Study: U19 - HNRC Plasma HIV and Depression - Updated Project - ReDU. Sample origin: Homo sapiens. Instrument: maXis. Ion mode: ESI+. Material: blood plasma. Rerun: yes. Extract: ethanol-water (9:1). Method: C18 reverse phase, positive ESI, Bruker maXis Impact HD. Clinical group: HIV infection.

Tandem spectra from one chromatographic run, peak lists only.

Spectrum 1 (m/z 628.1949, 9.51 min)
73.048 7
167.057 9
223.064 42
224.064 14
225.043 20
266.998 9
281.051 14
285.011 30
286.012 8
287.007 7
299.062 39
300.065 15
301.058 7
341.016 9
355.070 100
356.071 35
357.066 20
359.029 23
360.030 9
371.101 22
373.093 7
429.090 9

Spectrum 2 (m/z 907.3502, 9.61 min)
515.196 1
886.372 1
887.373 1
907.351 100

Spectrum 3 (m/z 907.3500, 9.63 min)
515.198 1
886.368 1
887.380 1
907.350 100

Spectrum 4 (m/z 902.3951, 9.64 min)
119.087 36
337.273 5
377.058 5
455.109 8
493.219 5
515.200 9
649.214 6
650.217 9
661.434 6
689.236 11
690.234 8
767.292 27
768.284 12
807.316 18
808.325 13
885.371 100
886.373 58
887.376 21

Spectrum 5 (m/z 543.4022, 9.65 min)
184.890 5
194.105 5
198.868 4
204.984 4
259.086 7
261.151 8
263.164 16
317.218 4
543.404 100

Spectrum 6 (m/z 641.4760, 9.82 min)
184.887 4
325.211 8
359.219 4
361.233 100
362.238 27
363.241 4
639.459 7
641.471 55

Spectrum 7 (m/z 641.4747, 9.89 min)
184.891 4
325.220 4
341.207 4
359.221 8
361.232 100
362.236 21
363.244 4
639.431 4
641.474 46

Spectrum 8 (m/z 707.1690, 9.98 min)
73.048 2
223.064 5
225.059 3
281.053 2
285.010 2
286.012 2
287.010 3
299.062 4
300.063 4
301.060 3
343.013 2
355.071 7
356.069 7
357.067 11
358.072 3
359.033 3
360.030 3
361.027 5
362.028 3
373.098 3
431.087 4
707.169 100

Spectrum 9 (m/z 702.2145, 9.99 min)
223.064 43
224.064 10
225.045 15
267.001 7
281.051 16
285.009 32
286.010 8
297.084 10
299.063 52
300.065 10
341.017 15
355.070 100
356.071 37
357.065 26
359.029 43
360.030 12
361.026 8
371.103 21
429.091 23
430.088 11
445.119 7
663.453 7

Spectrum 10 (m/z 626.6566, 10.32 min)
161.136 3
190.902 10
208.913 4
223.064 6
248.977 4
331.957 4
351.966 4
355.068 8
393.969 5
456.986 7
457.990 4
475.992 6
477.001 7
478.000 4
478.988 4
541.006 20
542.008 7
559.027 5
622.026 8
623.033 100
624.035 99
625.036 5

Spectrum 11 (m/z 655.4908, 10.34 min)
119.084 11
133.066 3
184.891 3
284.812 4
319.230 3
375.252 5
653.466 3
655.491 100

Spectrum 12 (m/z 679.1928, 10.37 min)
80.945 4
83.088 4
142.939 100
144.933 8
160.949 4
190.903 6
264.845 14
284.815 6
342.773 4
511.284 6
677.456 5

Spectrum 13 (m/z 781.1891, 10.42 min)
223.065 9
268.823 5
281.052 5
284.813 4
285.010 4
299.062 8
300.062 7
301.059 5
302.057 4
341.020 5
355.070 12
356.072 12
357.069 16
358.070 7
359.028 5
360.026 4
361.023 7
371.100 3
372.099 4
373.102 4
431.087 4
781.188 100

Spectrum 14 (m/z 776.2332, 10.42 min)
149.046 10
223.064 28
225.045 10
281.052 17
285.012 21
297.083 14
299.062 35
300.064 15
301.060 6
341.020 11
355.071 100
356.070 28
357.069 23
359.028 45
360.028 10
361.029 7
371.101 30
372.103 12
373.099 8
415.038 11
429.089 21
430.092 7

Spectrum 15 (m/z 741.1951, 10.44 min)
147.066 12
149.046 24
164.920 16
167.057 37
221.086 18
225.044 18
239.097 33
266.998 11
281.051 32
285.010 14
299.063 100
300.062 19
301.061 12
341.020 24
344.976 10
355.069 15
359.028 45
360.033 18
361.028 13
415.037 25
416.040 10
429.092 13

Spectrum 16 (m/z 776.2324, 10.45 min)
73.048 8
223.065 24
224.063 9
225.044 9
281.053 14
285.010 18
297.082 12
299.063 44
300.064 13
341.019 18
355.071 100
356.071 37
357.070 17
359.029 36
360.030 10
361.029 12
371.101 39
372.102 16
429.089 22
430.091 11
431.087 8
445.118 10

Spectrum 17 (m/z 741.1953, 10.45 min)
73.048 8
147.065 16
149.045 22
150.048 7
164.920 24
167.056 23
221.084 12
225.045 19
239.096 20
281.051 32
285.009 8
299.061 100
300.062 24
301.058 18
341.016 19
344.978 17
355.071 23
359.029 45
360.029 8
415.039 27
416.038 8
417.034 9

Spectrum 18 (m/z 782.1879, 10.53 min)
142.936 5
197.084 5
282.814 5
355.073 5
356.069 8
357.073 7
358.068 6
359.061 5
361.029 7
373.101 6
374.117 5
431.085 6
782.190 100

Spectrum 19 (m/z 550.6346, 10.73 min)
123.041 6
142.939 23
205.081 5
298.351 10
494.010 4
550.631 100

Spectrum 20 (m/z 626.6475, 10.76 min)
190.902 4
223.063 4
284.814 4
289.948 4
299.061 6
332.955 4
348.265 4
355.071 11
356.068 5
371.106 7
393.969 4
395.976 4
456.993 6
477.986 7
478.997 8
540.008 4
541.008 13
559.016 8
622.031 6
623.032 100
624.034 84
625.038 9

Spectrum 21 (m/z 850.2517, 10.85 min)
223.064 16
225.045 6
266.999 7
281.051 12
285.010 13
297.081 7
299.063 30
300.064 7
341.019 10
355.071 100
356.070 32
357.069 22
359.029 29
360.030 11
371.102 34
372.103 14
373.098 8
429.090 24
430.089 11
431.090 5
445.119 9
446.120 5

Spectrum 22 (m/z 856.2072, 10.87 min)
223.065 10
225.053 9
285.010 9
287.008 9
299.064 11
300.060 8
301.062 10
343.016 7
355.070 35
356.073 27
357.068 38
358.068 16
359.030 10
359.065 8
360.031 9
361.029 16
371.101 9
372.103 11
373.101 15
374.101 8
431.091 12
856.208 100

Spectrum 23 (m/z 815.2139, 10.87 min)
147.067 13
149.045 19
167.056 19
168.059 7
221.084 14
225.043 16
239.095 24
267.002 8
281.053 14
282.052 6
285.009 16
299.063 51
300.064 12
301.062 10
341.020 8
344.977 10
355.069 100
356.069 36
357.070 23
359.030 19
373.081 7
415.035 17

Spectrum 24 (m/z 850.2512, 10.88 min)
149.045 6
223.064 24
266.999 6
281.052 10
285.010 19
297.083 9
299.063 31
300.064 7
301.059 6
341.018 11
355.070 100
356.071 32
357.069 21
359.029 33
360.030 9
361.027 7
371.101 33
372.101 11
373.096 9
429.090 23
430.089 10
445.120 11

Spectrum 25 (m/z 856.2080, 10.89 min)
223.064 19
224.065 8
225.062 12
285.010 15
299.063 11
300.062 17
301.062 16
355.070 50
356.073 47
357.066 65
358.073 20
359.028 10
359.063 10
360.027 16
361.025 18
371.103 23
372.105 17
373.099 17
374.098 10
430.085 8
431.088 9
856.209 100

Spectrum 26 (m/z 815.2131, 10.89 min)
73.047 11
149.046 16
167.055 23
221.084 15
225.046 17
239.094 33
240.098 18
267.000 9
281.050 32
285.009 16
299.063 50
300.062 15
301.059 12
345.991 8
355.070 100
356.069 33
357.068 18
359.027 15
373.080 7
415.039 18
416.029 7
429.091 7

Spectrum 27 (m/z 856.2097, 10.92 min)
223.061 16
224.063 14
285.012 10
286.012 17
299.067 20
300.064 15
301.060 20
355.069 42
356.072 47
357.068 77
358.071 37
359.034 24
360.028 21
361.025 27
362.024 13
363.030 10
372.102 24
373.104 25
374.096 11
429.085 14
432.095 13
856.208 100

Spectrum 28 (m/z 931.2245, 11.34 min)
223.060 7
299.064 19
300.064 11
301.059 11
355.069 33
356.070 22
357.069 41
358.066 22
359.030 8
360.028 12
361.027 14
362.026 12
371.101 18
372.104 11
373.102 8
375.093 7
429.088 11
430.090 9
431.088 9
432.083 12
929.225 100
931.229 83

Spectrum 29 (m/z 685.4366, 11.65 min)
685.436 100

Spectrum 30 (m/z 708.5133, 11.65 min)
137.059 2
191.026 3
383.153 2
439.206 18
440.209 6
495.268 71
496.271 27
497.276 3
551.329 96
552.332 38
553.332 7
607.390 100
608.396 42
609.398 9
663.452 76
664.456 39
665.463 12
705.532 2

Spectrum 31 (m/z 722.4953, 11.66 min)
495.263 7
496.271 3
551.327 10
552.333 3
607.392 8
608.390 3
663.455 6
664.457 2
685.436 100
686.437 25

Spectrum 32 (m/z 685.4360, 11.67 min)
685.436 100

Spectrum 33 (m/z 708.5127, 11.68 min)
123.043 3
439.208 17
440.205 5
495.268 89
496.272 23
497.272 4
551.329 94
552.334 39
553.334 4
607.393 100
608.395 45
609.394 9
610.403 3
663.453 79
664.457 33
665.459 8

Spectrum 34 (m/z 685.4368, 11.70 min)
685.437 100

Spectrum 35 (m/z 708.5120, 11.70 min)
80.951 2
383.137 4
439.204 18
440.207 4
495.267 87
496.272 30
497.282 4
551.330 100
552.332 33
553.340 7
607.392 96
608.395 37
609.398 10
663.455 75
664.457 30
665.457 6

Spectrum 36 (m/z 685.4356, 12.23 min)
80.948 5
132.990 6
140.973 5
148.982 5
156.986 9
165.053 5
188.028 5
216.920 7
226.951 10
237.111 5
253.100 5
335.182 6
683.660 5
685.436 100

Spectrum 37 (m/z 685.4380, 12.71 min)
90.976 9
156.986 7
158.964 17
175.031 6
209.080 7
216.924 11
226.950 19
284.957 6
683.430 6
685.437 100

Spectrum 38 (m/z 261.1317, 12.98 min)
91.054 4
189.089 10
258.890 4
259.118 7
261.131 100

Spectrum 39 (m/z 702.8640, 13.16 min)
90.978 7
158.965 28
226.952 100
227.956 4
294.940 4
362.928 16
430.916 5

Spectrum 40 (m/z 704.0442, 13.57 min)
84.964 5
602.020 6
622.027 12
644.009 100
645.010 17

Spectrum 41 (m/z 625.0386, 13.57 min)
393.971 2
455.986 2
475.994 3
477.990 5
540.007 12
558.016 4
622.029 100
623.032 18

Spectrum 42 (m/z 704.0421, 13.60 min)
84.081 5
602.024 11
622.020 6
644.011 100
645.018 20

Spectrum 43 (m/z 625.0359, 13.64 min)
393.972 3
455.988 2
475.993 2
477.990 4
540.006 11
558.017 3
622.029 100
623.032 19

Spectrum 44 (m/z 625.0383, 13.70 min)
393.971 3
455.988 2
475.995 3
477.990 5
540.006 12
558.017 5
622.029 100
623.032 19

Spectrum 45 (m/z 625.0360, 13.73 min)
393.972 3
455.987 2
475.995 2
477.990 5
540.006 12
558.018 4
622.029 100
623.032 19

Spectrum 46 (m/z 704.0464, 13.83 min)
82.946 4
602.022 17
622.029 6
644.012 100
645.011 15

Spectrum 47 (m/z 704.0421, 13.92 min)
86.097 5
602.011 7
622.033 4
644.010 100
645.015 24
646.028 5
685.980 5

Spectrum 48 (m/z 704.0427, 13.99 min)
602.023 9
622.026 6
644.011 100
645.018 13
646.030 4

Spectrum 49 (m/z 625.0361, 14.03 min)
393.971 3
455.989 2
475.994 3
477.990 4
540.007 12
558.017 4
622.029 100
623.032 19
